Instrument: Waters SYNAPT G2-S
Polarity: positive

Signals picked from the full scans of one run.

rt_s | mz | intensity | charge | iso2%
18 | 172.9758 | 6.2e2 | - | -
23 | 237.9319 | 3.1e2 | - | -
26 | 243.8999 | 3.6e2 | - | -
26 | 193.1309 | 3.1e2 | - | -
26 | 282.9242 | 2.4e2 | - | -
26 | 392.8115 | 1.7e2 | - | -
42 | 116.0708 | 7.1e2 | - | -
46 | 127.0383 | 4.0e2 | - | -
46 | 366.1087 | 3.0e2 | - | -
51 | 130.0501 | 1.2e3 | - | -
51 | 142.0867 | 2.0e2 | - | -
54 | 254.8228 | 8.4e2 | - | -
54 | 349.8980 | 7.7e2 | - | -
54 | 216.9550 | 5.4e2 | - | -
59 | 205.9871 | 1.3e3 | - | -
59 | 177.9915 | 1.3e3 | - | -
59 | 276.1443 | 1.2e3 | - | -
59 | 294.1541 | 1.2e3 | - | -
59 | 184.9794 | 1.2e3 | - | -
59 | 133.9661 | 9.9e2 | - | -
59 | 110.9756 | 9.7e2 | - | -
59 | 132.1019 | 7.9e2 | - | -
59 | 173.0120 | 7.6e2 | - | -
59 | 143.0315 | 6.3e2 | - | -
59 | 161.9601 | 5.9e2 | - | -
59 | 240.9995 | 5.4e2 | - | -
59 | 351.8983 | 5.2e2 | - | -
59 | 270.9666 | 4.9e2 | - | -
59 | 131.9503 | 4.5e2 | - | -
59 | 272.9652 | 3.7e2 | - | -
59 | 203.9697 | 3.7e2 | - | -
59 | 210.9887 | 2.6e2 | - | -
62 | 115.0543 | 1.7e3 | - | -
62 | 114.0913 | 1.7e3 | - | -
62 | 158.9963 | 1.6e3 | - | -
62 | 173.9611 | 1.6e3 | - | -
62 | 117.0572 | 1.6e3 | - | -
62 | 275.9917 | 1.2e3 | - | -
62 | 265.0226 | 1.0e3 | - | -
62 | 157.9664 | 9.2e2 | - | -
62 | 219.0176 | 9.1e2 | - | -
62 | 167.9734 | 8.6e2 | 1 | -
62 | 139.9555 | 7.8e2 | - | -
62 | 205.0005 | 7.6e2 | - | -
62 | 144.9807 | 7.4e2 | - | -
62 | 126.9477 | 6.1e2 | - | -
62 | 187.1257 | 5.5e2 | - | -
62 | 189.0071 | 5.5e2 | - | -
62 | 279.0391 | 4.1e2 | - | -
62 | 144.9587 | 3.8e2 | - | -
62 | 121.0647 | 3.7e2 | - | -
62 | 174.1124 | 3.5e2 | - | -
62 | 107.0494 | 3.2e2 | - | -
62 | 199.9754 | 2.9e2 | - | -
62 | 155.0300 | 2.8e2 | - | -
66 | 133.9276 | 1.1e3 | - | -
66 | 116.9677 | 9.5e2 | - | -
66 | 127.9790 | 6.5e2 | - | -
66 | 114.9477 | 5.1e2 | - | -
66 | 169.9657 | 4.7e2 | - | -
66 | 155.9733 | 4.3e2 | - | -
66 | 276.9958 | 3.8e2 | - | -
66 | 185.8835 | 3.4e2 | - | -
66 | 135.9262 | 3.3e2 | - | -
66 | 177.1277 | 1.7e2 | - | -
66 | 302.8576 | 1.7e2 | - | -
71 | 156.0100 | 8.3e2 | - | -
71 | 143.0379 | 7.0e2 | - | -
71 | 270.0185 | 6.8e2 | - | -
71 | 100.9909 | 6.0e2 | - | -
71 | 118.9425 | 4.6e2 | - | -
71 | 185.9843 | 3.6e2 | - | -
71 | 252.0110 | 2.5e2 | - | -
74 | 223.0939 | 1.2e3 | - | -
74 | 189.0430 | 1.1e3 | - | -
74 | 174.9914 | 9.2e2 | - | -
74 | 193.9310 | 9.0e2 | - | -
74 | 156.0224 | 8.0e2 | - | -
74 | 156.9743 | 7.6e2 | - | -
74 | 270.0230 | 6.9e2 | - | -
74 | 211.9430 | 6.8e2 | - | -
74 | 182.0581 | 6.4e2 | - | -
74 | 253.9895 | 6.3e2 | - | -
74 | 112.9681 | 6.1e2 | - | -
74 | 139.0082 | 6.1e2 | - | -
74 | 239.9379 | 5.8e2 | - | -
74 | 137.9638 | 4.6e2 | - | -
74 | 105.9633 | 3.2e2 | - | -
74 | 291.8646 | 2.9e2 | - | -
74 | 250.9907 | 2.9e2 | - | -
74 | 246.8624 | 2.6e2 | - | -
74 | 117.9601 | 1.8e2 | - | -
74 | 113.0604 | 1.7e2 | - | -
74 | 142.0060 | 1.7e2 | - | -
74 | 221.1632 | 1.6e2 | - | -
79 | 130.9787 | 1.4e3 | - | -
79 | 173.9301 | 1.0e3 | - | -
79 | 218.8667 | 8.6e2 | - | -
79 | 208.9555 | 7.0e2 | - | -
79 | 168.9252 | 6.3e2 | - | -
79 | 301.0741 | 4.7e2 | - | -
79 | 189.9462 | 3.9e2 | - | -
79 | 134.9421 | 3.6e2 | - | -
79 | 205.0156 | 3.4e2 | - | -
79 | 142.9792 | 3.1e2 | - | -
79 | 153.0070 | 3.0e2 | - | -
79 | 199.0221 | 3.0e2 | - | -
79 | 140.9617 | 2.7e2 | - | -
79 | 315.8428 | 2.6e2 | - | -
79 | 295.1937 | 1.8e2 | - | -
82 | 100.9321 | 8.1e2 | - | -
82 | 116.9743 | 7.2e2 | - | -
82 | 139.9624 | 5.6e2 | - | -
82 | 279.8636 | 5.0e2 | - | -
82 | 209.9352 | 4.6e2 | - | -
82 | 230.8914 | 4.2e2 | - | -
82 | 143.9595 | 3.7e2 | - | -
82 | 174.0086 | 3.6e2 | - | -
82 | 411.7549 | 3.5e2 | - | -
82 | 234.9512 | 3.3e2 | - | -
82 | 207.9685 | 2.9e2 | - | -
82 | 156.9607 | 2.6e2 | - | -
82 | 217.8929 | 2.6e2 | - | -
82 | 193.1297 | 2.3e2 | - | -
82 | 280.8666 | 1.9e2 | - | -
82 | 295.8707 | 1.7e2 | - | -
82 | 145.9555 | 1.5e2 | - | -
87 | 229.8994 | 1.6e3 | - | -
87 | 150.9143 | 1.3e3 | - | -
87 | 305.9501 | 6.3e2 | - | -
87 | 178.9093 | 3.9e2 | - | -
87 | 285.8811 | 3.2e2 | - | -
87 | 261.9443 | 2.6e2 | - | -
87 | 159.9682 | 1.9e2 | - | -
87 | 212.9221 | 1.8e2 | - | -
90 | 114.9647 | 7.3e2 | - | -
90 | 160.9644 | 6.3e2 | - | -
90 | 251.9047 | 3.4e2 | - | -
90 | 158.9648 | 2.9e2 | - | -
90 | 115.9802 | 2.7e2 | - | -
90 | 234.8643 | 2.4e2 | - | -
90 | 166.9572 | 2.4e2 | - | -
90 | 243.9013 | 2.4e2 | - | -
90 | 155.9962 | 2.3e2 | - | -
90 | 396.7858 | 1.9e2 | - | -
90 | 138.9704 | 1.7e2 | - | -
94 | 246.8944 | 3.9e2 | - | -
94 | 159.9559 | 2.8e2 | - | -
94 | 144.9909 | 2.5e2 | - | -
94 | 211.9612 | 2.4e2 | - | -
94 | 228.8892 | 2.2e2 | - | -
94 | 329.8477 | 2.1e2 | - | -
94 | 407.8203 | 1.6e2 | - | -
94 | 195.9306 | 9.6e1 | - | -
99 | 237.9581 | 5.7e2 | - | -
99 | 179.0634 | 4.9e2 | - | -
99 | 114.9593 | 4.2e2 | - | -
99 | 101.9650 | 4.0e2 | - | -
99 | 328.9674 | 3.9e2 | - | -
99 | 237.9323 | 2.7e2 | - | -
99 | 303.8837 | 1.9e2 | - | -
102 | 269.9179 | 8.1e2 | - | -
102 | 219.9356 | 8.0e2 | - | -
102 | 307.8595 | 5.6e2 | - | -
102 | 136.0619 | 5.4e2 | - | -
102 | 273.8914 | 4.4e2 | - | -
102 | 231.8977 | 3.9e2 | - | -
102 | 193.9399 | 2.9e2 | - | -
102 | 236.9415 | 2.7e2 | - | -
102 | 414.2736 | 2.4e2 | - | -
102 | 445.8020 | 1.7e2 | - | -
107 | 194.1171 | 1.4e3 | 1 | -
107 | 111.9684 | 7.9e2 | - | -
107 | 139.9636 | 4.7e2 | - | -
107 | 241.8809 | 2.9e2 | - | -
107 | 210.1117 | 2.9e2 | - | -
107 | 313.8810 | 2.7e2 | - | -
107 | 375.8485 | 1.7e2 | - | -
110 | 156.0047 | 5.1e2 | - | -
110 | 178.1236 | 3.7e2 | - | -
110 | 367.8214 | 3.1e2 | - | -
110 | 125.9736 | 3.1e2 | - | -
110 | 193.9349 | 2.8e2 | - | -
110 | 296.9028 | 2.3e2 | - | -
110 | 172.8619 | 2.0e2 | - | -
115 | 103.0542 | 1.7e3 | - | -
115 | 149.0596 | 4.7e2 | - | -
115 | 107.0489 | 2.1e2 | - | -
118 | 189.0437 | 1.6e3 | - | -
118 | 169.0189 | 5.9e2 | - | -
118 | 197.9086 | 4.0e2 | - | -
118 | 223.9786 | 3.4e2 | - | -
118 | 402.8030 | 2.2e2 | - | -
122 | 201.0726 | 9.4e2 | - | -
122 | 133.0862 | 8.2e2 | - | -
122 | 136.9310 | 3.9e2 | - | -
122 | 115.9780 | 3.4e2 | - | -
122 | 275.8881 | 3.3e2 | - | -
122 | 217.8595 | 2.9e2 | - | -
122 | 348.8863 | 2.7e2 | - | -
122 | 101.9583 | 2.0e2 | - | -
122 | 107.9607 | 1.6e2 | - | -
127 | 177.1117 | 5.1e2 | - | -
127 | 187.0954 | 4.7e2 | - | -
130 | 227.0875 | 1.7e3 | - | -
130 | 333.1872 | 6.1e2 | - | -
130 | 114.9719 | 5.5e2 | - | -
130 | 229.1405 | 3.8e2 | - | -
130 | 162.0903 | 3.0e2 | - | -
130 | 180.1013 | 3.0e2 | - | -
130 | 196.8857 | 2.2e2 | - | -
130 | 205.0859 | 1.9e2 | - | -
135 | 267.1192 | 1.1e3 | - | -
135 | 171.0987 | 1.0e3 | - | -
135 | 223.9065 | 7.8e2 | - | -
135 | 263.1371 | 4.2e2 | - | -
135 | 275.1443 | 4.0e2 | - | -
135 | 225.9105 | 2.6e2 | - | -
135 | 282.2189 | 2.4e2 | - | -
138 | 158.1898 | 9.1e2 | - | -
138 | 114.0915 | 5.7e2 | - | -
138 | 195.0994 | 4.3e2 | - | -
138 | 245.1340 | 3.8e2 | - | -
138 | 267.1335 | 3.3e2 | - | -
138 | 148.1112 | 2.4e2 | - | -
138 | 149.9267 | 2.0e2 | - | -
138 | 285.8783 | 1.9e2 | - | -
143 | 257.0992 | 1.5e3 | - | -
143 | 209.9417 | 5.5e2 | - | -
143 | 414.2630 | 4.6e2 | - | -
143 | 247.8915 | 4.4e2 | - | -
143 | 259.1517 | 4.2e2 | - | -
143 | 650.6595 | 3.4e2 | - | -
143 | 159.9577 | 3.0e2 | - | -
143 | 782.7759 | 2.8e2 | - | -
143 | 141.0718 | 2.4e2 | - | -
143 | 647.5025 | 2.0e2 | - | -
146 | 650.8212 | 5.8e2 | - | -
146 | 780.5929 | 5.7e2 | - | -
146 | 771.2913 | 5.4e2 | - | -
146 | 213.8887 | 4.6e2 | - | -
146 | 357.8971 | 4.1e2 | - | -
146 | 211.0939 | 4.1e2 | - | -
146 | 288.9186 | 3.5e2 | - | -
146 | 145.9290 | 2.2e2 | - | -
146 | 154.9666 | 1.7e2 | - | -
150 | 227.0884 | 1.4e3 | - | -
150 | 251.1247 | 1.1e3 | - | -
150 | 303.1779 | 5.8e2 | - | -
150 | 653.6629 | 4.0e2 | - | -
150 | 271.1151 | 3.6e2 | - | -
150 | 428.1864 | 3.2e2 | - | -
150 | 152.9223 | 2.7e2 | - | -
150 | 108.9609 | 2.6e2 | - | -
150 | 230.8903 | 2.1e2 | - | -
150 | 235.0925 | 2.0e2 | - | -
150 | 194.9270 | 1.8e2 | - | -
155 | 225.0428 | 9.6e2 | - | -
155 | 123.0801 | 8.0e2 | - | -
155 | 347.2024 | 6.1e2 | - | -
155 | 277.1541 | 5.7e2 | - | -
155 | 258.0177 | 5.1e2 | - | -
155 | 227.1272 | 4.5e2 | - | -
155 | 102.9543 | 3.7e2 | - | -
155 | 243.8833 | 3.2e2 | - | -
155 | 109.9694 | 3.2e2 | - | -
155 | 133.0640 | 2.7e2 | - | -
155 | 784.5839 | 2.5e2 | - | -
155 | 110.0087 | 2.1e2 | - | -
158 | 174.9373 | 2.6e2 | - | -
158 | 780.9845 | 2.3e2 | - | -
158 | 182.9617 | 2.3e2 | - | -
158 | 221.1146 | 2.2e2 | - | -
158 | 158.0964 | 1.6e2 | - | -
163 | 755.3624 | 1.4e3 | - | -
163 | 270.1207 | 8.6e2 | - | -
163 | 327.0719 | 8.1e2 | - | -
163 | 210.1112 | 5.9e2 | - | -
163 | 784.3992 | 5.7e2 | - | -
163 | 166.9584 | 4.4e2 | - | -
163 | 459.5656 | 3.3e2 | - | -
163 | 181.0834 | 2.9e2 | - | -
163 | 243.8984 | 2.8e2 | - | -
163 | 238.9344 | 2.0e2 | - | -
163 | 363.8623 | 1.9e2 | - | -
166 | 653.8280 | 1.8e3 | - | -
166 | 784.5980 | 1.5e3 | - | -
166 | 784.1881 | 1.5e3 | - | -
166 | 211.1438 | 1.1e3 | - | -
166 | 272.0334 | 5.0e2 | - | -
166 | 310.9347 | 3.0e2 | - | -
166 | 331.8843 | 2.6e2 | - | -
166 | 224.1266 | 1.9e2 | - | -
171 | 207.0987 | 6.8e2 | - | -
171 | 377.2122 | 6.2e2 | - | -
171 | 185.9272 | 3.3e2 | - | -
174 | 375.8507 | 2.7e2 | - | -
174 | 313.8842 | 2.2e2 | - | -
174 | 189.9432 | 2.2e2 | - | -
178 | 251.1230 | 1.0e3 | - | -
178 | 296.1533 | 9.9e2 | - | -
178 | 307.1499 | 4.3e2 | - | -
178 | 209.1142 | 4.1e2 | - | -
178 | 223.0915 | 3.7e2 | - | -
178 | 263.9043 | 3.4e2 | - | -
178 | 220.9319 | 3.3e2 | - | -
178 | 149.9530 | 2.3e2 | - | -
178 | 121.9576 | 1.6e2 | - | -
178 | 237.1097 | 1.3e2 | - | -
183 | 273.1660 | 1.8e3 | 1 | -
183 | 135.9920 | 7.0e2 | - | -
183 | 196.8841 | 4.5e2 | - | -
183 | 144.9916 | 3.2e2 | - | -
183 | 287.9135 | 2.5e2 | - | -
183 | 252.8955 | 2.2e2 | - | -
186 | 197.9149 | 6.9e2 | - | -
186 | 205.0837 | 6.0e2 | - | -
186 | 213.9231 | 5.5e2 | - | -
186 | 188.0192 | 5.1e2 | - | -
186 | 201.8865 | 4.9e2 | - | -
186 | 219.8967 | 2.8e2 | - | -
186 | 116.9616 | 2.3e2 | - | -
186 | 317.1545 | 2.3e2 | - | -
191 | 309.9359 | 1.5e3 | - | -
191 | 243.1195 | 6.0e2 | - | -
191 | 191.9310 | 5.6e2 | - | -
191 | 143.9594 | 3.9e2 | - | -
191 | 265.1376 | 3.0e2 | - | -
191 | 178.1225 | 2.7e2 | - | -
191 | 234.8606 | 2.4e2 | - | -
191 | 165.9911 | 2.1e2 | - | -
191 | 193.9288 | 2.0e2 | - | -
191 | 228.8835 | 1.9e2 | - | -
191 | 248.9062 | 1.8e2 | - | -
191 | 280.0950 | 1.4e2 | - | -
194 | 201.1120 | 8.2e2 | - | -
194 | 266.9143 | 7.8e2 | - | -
194 | 120.0806 | 6.7e2 | - | -
194 | 414.2680 | 5.5e2 | - | -
194 | 115.9791 | 2.2e2 | - | -
194 | 235.1305 | 2.0e2 | - | -
199 | 247.8902 | 5.6e2 | - | -
199 | 258.8859 | 3.3e2 | - | -
199 | 146.9509 | 3.1e2 | - | -
199 | 647.6712 | 2.7e2 | 3 | -
199 | 126.9595 | 2.6e2 | - | -
199 | 217.8575 | 2.6e2 | - | -
199 | 285.8810 | 2.3e2 | - | -
199 | 379.7881 | 2.1e2 | - | -
199 | 177.1288 | 2.1e2 | - | -
199 | 172.8621 | 2.0e2 | - | -
199 | 231.9605 | 2.0e2 | - | -
202 | 193.9165 | 7.1e2 | - | -
202 | 755.1188 | 6.1e2 | - | -
202 | 381.2234 | 5.4e2 | - | -
202 | 135.0444 | 4.4e2 | - | -
202 | 247.8933 | 3.9e2 | - | -
202 | 185.8841 | 2.7e2 | - | -
202 | 323.1444 | 2.4e2 | - | -
202 | 648.1646 | 2.1e2 | - | -
202 | 251.9090 | 1.7e2 | - | -
202 | 190.9559 | 1.6e2 | - | -
206 | 257.0695 | 8.1e2 | - | -
206 | 196.8863 | 4.5e2 | - | -
206 | 210.9400 | 3.3e2 | - | -
206 | 154.9900 | 2.6e2 | - | -
206 | 414.2732 | 2.4e2 | - | -
206 | 220.9352 | 2.3e2 | - | -
206 | 280.9812 | 2.0e2 | - | -
211 | 171.1488 | 8.7e2 | - | -
211 | 130.0652 | 7.8e2 | - | -
211 | 188.9372 | 6.6e2 | - | -
211 | 309.1655 | 5.8e2 | - | -
211 | 101.9398 | 5.6e2 | - | -
211 | 221.0614 | 4.7e2 | - | -
211 | 331.8808 | 3.7e2 | - | -
211 | 188.0707 | 3.4e2 | - | -
211 | 207.9846 | 3.4e2 | - | -
211 | 216.9306 | 3.3e2 | - | -
211 | 296.9036 | 2.8e2 | - | -
211 | 195.1196 | 2.3e2 | - | -
211 | 363.8632 | 1.6e2 | - | -
214 | 177.9017 | 4.9e2 | - | -
214 | 391.2299 | 4.3e2 | - | -
214 | 110.9604 | 2.7e2 | - | -
214 | 119.9570 | 2.1e2 | - | -
214 | 127.9782 | 2.0e2 | - | -
219 | 155.0527 | 9.7e2 | - | -
219 | 275.8886 | 4.7e2 | - | -
219 | 179.9899 | 4.0e2 | - | -
219 | 214.9198 | 3.1e2 | - | -
219 | 108.9614 | 3.1e2 | - | -
219 | 149.9268 | 2.6e2 | - | -
219 | 210.9277 | 2.5e2 | - | -
219 | 202.8942 | 2.4e2 | - | -
219 | 310.9320 | 1.7e2 | - | -
219 | 273.8543 | 1.4e2 | - | -
222 | 188.0215 | 3.8e2 | - | -
222 | 105.9627 | 3.5e2 | - | -
222 | 165.9215 | 2.5e2 | - | -
